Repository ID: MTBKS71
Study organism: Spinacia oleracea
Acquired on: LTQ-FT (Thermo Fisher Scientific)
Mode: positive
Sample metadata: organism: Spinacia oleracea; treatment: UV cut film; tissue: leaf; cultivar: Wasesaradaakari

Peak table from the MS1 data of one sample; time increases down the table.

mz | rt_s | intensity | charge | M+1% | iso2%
483.198 | 1227 | 1.0e4 | - | - | -
536.228 | 1229 | 1.6e4 | - | - | -
538.287 | 1231 | 1.9e4 | - | - | -
755.299 | 1231 | 1.7e4 | - | - | -
521.260 | 1231 | 1.4e4 | - | - | -
1124.686 | 1233 | 1.4e4 | - | - | -
1140.660 | 1233 | 1.2e4 | - | - | -
469.354 | 1233 | 1.2e4 | - | - | -
491.213 | 1235 | 1.0e4 | - | - | -
443.298 | 1236 | 1.7e4 | - | - | -
697.293 | 1236 | 1.6e4 | - | - | -
614.244 | 1236 | 1.6e4 | - | - | -
552.821 | 1236 | 1.5e4 | - | - | -
679.282 | 1238 | 1.5e4 | - | - | -
547.240 | 1238 | 1.4e4 | - | - | -
536.228 | 1240 | 1.4e4 | - | - | -
502.571 | 1242 | 1.2e4 | - | - | -
368.554 | 1242 | 1.1e4 | - | - | -
612.210 | 1242 | 1.1e4 | 1 | 26 | -
269.139 | 1244 | 2.5e4 | - | - | -
614.264 | 1244 | 2.4e4 | - | - | -
536.272 | 1244 | 1.4e4 | - | - | -
519.245 | 1244 | 1.1e4 | - | - | -
1201.524 | 1244 | 9.6e3 | - | - | -
789.754 | 1246 | 2.5e4 | - | - | -
552.833 | 1246 | 2.4e4 | - | - | -
921.374 | 1246 | 2.0e4 | - | - | -
502.577 | 1246 | 1.8e4 | - | - | -
394.883 | 1246 | 1.8e4 | - | - | -
1382.032 | 1246 | 1.7e4 | - | - | -
460.696 | 1246 | 1.7e4 | - | - | -
1212.032 | 1246 | 1.6e4 | - | - | -
425.258 | 1246 | 1.6e4 | - | - | -
1411.502 | 1246 | 1.2e4 | - | - | -
1212.532 | 1246 | 1.0e4 | - | - | -
825.210 | 1246 | 1.0e4 | - | - | -
308.001 | 1246 | 9.2e3 | - | - | -
1258.294 | 1246 | 8.7e3 | - | - | -
610.213 | 1248 | 1.2e4 | - | - | -
857.273 | 1250 | 2.3e4 | - | - | -
